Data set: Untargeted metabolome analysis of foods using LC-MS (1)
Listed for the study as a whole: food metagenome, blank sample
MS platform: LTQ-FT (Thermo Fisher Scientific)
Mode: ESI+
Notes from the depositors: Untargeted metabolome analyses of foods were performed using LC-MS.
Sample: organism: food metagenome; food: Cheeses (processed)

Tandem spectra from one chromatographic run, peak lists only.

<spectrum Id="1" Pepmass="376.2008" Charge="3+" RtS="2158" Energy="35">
<mz_array>224.976 263.215 298.639 321.337 341.335 353.265 355.111 364.628 365.505 369.878 379.103 400.259 423.811 434.302 442.823 443.474 494.376 513.290</mz_array>
<intensity_array>0.08 0.08 0.08 0.13 0.10 0.25 0.17 1.00 0.04 0.04 0.15 0.06 0.06 0.14 0.17 0.07 0.08 0.09</intensity_array>
</spectrum>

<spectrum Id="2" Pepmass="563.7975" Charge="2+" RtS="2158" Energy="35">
<mz_array>263.134 434.138 499.526 555.135 556.045 641.442 846.531 847.593 864.516 865.600</mz_array>
<intensity_array>0.10 0.04 0.03 1.00 0.17 0.05 0.10 0.05 0.20 0.09</intensity_array>
</spectrum>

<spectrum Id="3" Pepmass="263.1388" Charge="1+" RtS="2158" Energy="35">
<mz_array>116.026 119.954 246.142</mz_array>
<intensity_array>1.00 0.22 0.07</intensity_array>
</spectrum>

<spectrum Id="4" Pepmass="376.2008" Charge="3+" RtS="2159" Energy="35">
<mz_array>225.076 263.162 298.676 321.439 341.357 353.203 354.332 355.232 358.843 364.693 370.033 379.371 400.207 424.000 434.213 442.994 494.377 513.258</mz_array>
<intensity_array>0.06 0.08 0.04 0.09 0.08 0.22 0.05 0.16 0.04 1.00 0.06 0.05 0.07 0.06 0.11 0.16 0.07 0.04</intensity_array>
</spectrum>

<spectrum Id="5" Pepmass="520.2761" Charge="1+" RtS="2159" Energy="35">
<mz_array>211.098 226.076 247.115 292.173 293.122 310.122 321.282 339.223 357.398 407.250 474.335 502.278 503.300</mz_array>
<intensity_array>0.08 0.05 0.11 1.00 0.64 0.46 0.06 0.14 0.04 0.80 0.06 0.11 0.03</intensity_array>
</spectrum>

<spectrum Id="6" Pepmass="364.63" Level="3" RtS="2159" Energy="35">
<mz_array>129.040 197.105 198.028 224.989 263.224 264.308 287.457 290.374 311.803 321.379 332.804 338.221 343.313 344.059 349.283 352.613 353.359 355.193</mz_array>
<intensity_array>0.08 0.74 0.05 0.77 0.25 0.14 0.06 0.05 0.05 1.00 0.15 0.16 0.70 0.06 0.79 0.18 0.35 0.17</intensity_array>
</spectrum>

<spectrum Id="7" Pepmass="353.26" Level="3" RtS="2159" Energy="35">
<mz_array>197.026 207.176 208.172 209.221 224.872 226.187 242.008 319.199 325.058 335.287 336.281</mz_array>
<intensity_array>0.76 0.85 0.08 0.03 0.99 0.11 1.00 0.08 0.30 0.68 0.52</intensity_array>
</spectrum>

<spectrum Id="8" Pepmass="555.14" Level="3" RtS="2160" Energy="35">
<mz_array>244.104 263.134 264.055 353.153 379.079 382.278 400.357 422.385 424.029 434.009 468.275 472.505 481.507 482.352 513.427 532.214 546.100 546.849</mz_array>
<intensity_array>0.06 1.00 0.15 0.12 0.09 0.10 0.25 0.07 0.26 0.16 0.35 0.08 0.75 0.07 0.18 0.23 0.41 0.14</intensity_array>
</spectrum>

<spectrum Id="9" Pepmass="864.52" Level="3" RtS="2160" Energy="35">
<mz_array>709.591 735.382 736.554 828.901 836.645 846.531 847.396</mz_array>
<intensity_array>0.08 0.03 0.04 0.04 0.10 1.00 0.06</intensity_array>
</spectrum>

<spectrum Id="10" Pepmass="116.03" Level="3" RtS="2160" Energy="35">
<mz_array>69.955</mz_array>
<intensity_array>1.00</intensity_array>
</spectrum>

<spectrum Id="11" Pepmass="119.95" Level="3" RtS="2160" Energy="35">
<mz_array>120.117</mz_array>
<intensity_array>1.00</intensity_array>
</spectrum>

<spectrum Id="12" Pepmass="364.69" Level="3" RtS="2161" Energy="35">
<mz_array>129.012 140.787 197.165 198.237 225.116 226.173 257.225 263.147 321.290 322.117 323.823 325.960 332.933 343.425 349.294 350.033 350.747 353.250</mz_array>
<intensity_array>0.07 0.08 1.00 0.05 0.68 0.06 0.06 0.45 0.48 0.20 0.09 0.06 0.30 0.54 0.76 0.08 0.06 0.19</intensity_array>
</spectrum>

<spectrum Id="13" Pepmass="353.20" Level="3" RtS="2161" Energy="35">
<mz_array>152.087 197.066 207.173 209.526 223.260 224.156 225.132 242.129 253.234 308.042 319.392 325.262 335.407 336.251</mz_array>
<intensity_array>0.07 0.07 0.13 0.04 0.08 0.16 1.00 0.32 0.04 0.04 0.10 0.31 0.19 0.22</intensity_array>
</spectrum>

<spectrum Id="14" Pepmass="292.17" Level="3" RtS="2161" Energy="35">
<mz_array>129.115 246.148 274.134</mz_array>
<intensity_array>0.04 1.00 0.10</intensity_array>
</spectrum>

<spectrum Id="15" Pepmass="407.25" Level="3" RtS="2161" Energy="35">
<mz_array>198.163 226.098 292.243 293.306 310.111 389.181 390.216</mz_array>
<intensity_array>0.09 1.00 0.03 0.05 0.13 0.10 0.41</intensity_array>
</spectrum>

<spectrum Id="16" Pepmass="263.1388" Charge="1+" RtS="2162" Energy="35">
<mz_array>115.929 120.023 246.167</mz_array>
<intensity_array>1.00 0.19 0.08</intensity_array>
</spectrum>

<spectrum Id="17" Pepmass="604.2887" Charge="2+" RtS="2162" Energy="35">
<mz_array>449.357 489.587 498.395 538.917 555.379 995.487</mz_array>
<intensity_array>0.08 0.03 1.00 0.04 0.05 0.21</intensity_array>
</spectrum>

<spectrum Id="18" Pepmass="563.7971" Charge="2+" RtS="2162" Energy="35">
<mz_array>263.140 499.665 522.898 555.129 556.021 641.457 663.718 696.938 846.506 847.483 864.528 865.498</mz_array>
<intensity_array>0.10 0.03 0.04 1.00 0.13 0.05 0.03 0.22 0.12 0.05 0.21 0.09</intensity_array>
</spectrum>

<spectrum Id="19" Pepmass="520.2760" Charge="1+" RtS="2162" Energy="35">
<mz_array>211.105 226.089 246.078 247.167 275.073 292.226 293.145 310.196 321.269 339.276 407.223 417.227 474.396 502.308 503.400</mz_array>
<intensity_array>0.05 0.05 0.04 0.16 0.03 1.00 0.58 0.51 0.07 0.16 0.82 0.04 0.04 0.14 0.04</intensity_array>
</spectrum>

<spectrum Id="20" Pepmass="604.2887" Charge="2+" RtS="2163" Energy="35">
<mz_array>449.478 498.490 538.892 555.406 995.502 996.468</mz_array>
<intensity_array>0.07 1.00 0.04 0.03 0.20 0.06</intensity_array>
</spectrum>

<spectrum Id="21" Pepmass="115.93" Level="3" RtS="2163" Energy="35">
<mz_array>69.972</mz_array>
<intensity_array>1.00</intensity_array>
</spectrum>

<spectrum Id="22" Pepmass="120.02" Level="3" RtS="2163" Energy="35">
<mz_array>93.043</mz_array>
<intensity_array>1.00</intensity_array>
</spectrum>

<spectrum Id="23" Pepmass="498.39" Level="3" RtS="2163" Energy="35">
<mz_array>212.052 288.289 352.177 379.230 383.946 417.391 432.758 434.799 440.638 441.782 449.294 449.920 475.484 481.175 489.616</mz_array>
<intensity_array>0.05 0.06 0.09 0.06 0.09 0.17 0.25 0.03 0.23 0.12 1.00 0.19 0.05 0.11 0.45</intensity_array>
</spectrum>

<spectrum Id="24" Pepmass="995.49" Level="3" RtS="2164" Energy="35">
<mz_array>897.560</mz_array>
<intensity_array>1.00</intensity_array>
</spectrum>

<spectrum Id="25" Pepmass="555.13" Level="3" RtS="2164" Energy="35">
<mz_array>226.086 244.258 263.136 264.215 353.168 364.279 382.319 400.315 424.376 433.864 434.853 450.334 468.290 481.574 513.322 532.095 546.050 546.971</mz_array>
<intensity_array>0.06 0.07 1.00 0.13 0.20 0.05 0.30 0.18 0.08 0.15 0.14 0.06 0.33 0.81 0.05 0.19 0.67 0.12</intensity_array>
</spectrum>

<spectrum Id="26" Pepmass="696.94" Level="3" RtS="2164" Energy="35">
<mz_array>423.477 457.368 588.645 609.884 614.962 615.638 621.485 622.362 634.829 647.597 654.445 659.294 663.612 681.375 684.854 685.593 687.571 689.106</mz_array>
<intensity_array>0.29 0.23 0.37 0.26 0.47 0.22 0.85 0.39 0.26 0.75 0.52 0.51 0.34 0.39 0.94 0.31 1.00 0.21</intensity_array>
</spectrum>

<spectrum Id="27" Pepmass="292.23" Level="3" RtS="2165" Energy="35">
<mz_array>128.860 246.095 274.296</mz_array>
<intensity_array>0.04 1.00 0.03</intensity_array>
</spectrum>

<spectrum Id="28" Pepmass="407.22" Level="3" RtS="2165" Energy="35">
<mz_array>198.030 226.103 310.115 389.159 390.235</mz_array>
<intensity_array>0.05 1.00 0.22 0.08 0.39</intensity_array>
</spectrum>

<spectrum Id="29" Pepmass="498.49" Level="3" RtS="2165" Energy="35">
<mz_array>288.262 352.186 379.182 383.807 400.831 417.314 432.760 433.397 440.226 441.004 441.841 449.471 475.357 476.065 481.470 489.652 490.406</mz_array>
<intensity_array>0.04 0.04 0.07 0.03 0.04 0.15 0.15 0.08 0.06 0.10 0.10 1.00 0.06 0.03 0.04 0.23 0.05</intensity_array>
</spectrum>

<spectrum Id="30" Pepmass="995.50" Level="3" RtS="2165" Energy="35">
<mz_array>879.559 897.552</mz_array>
<intensity_array>0.04 1.00</intensity_array>
</spectrum>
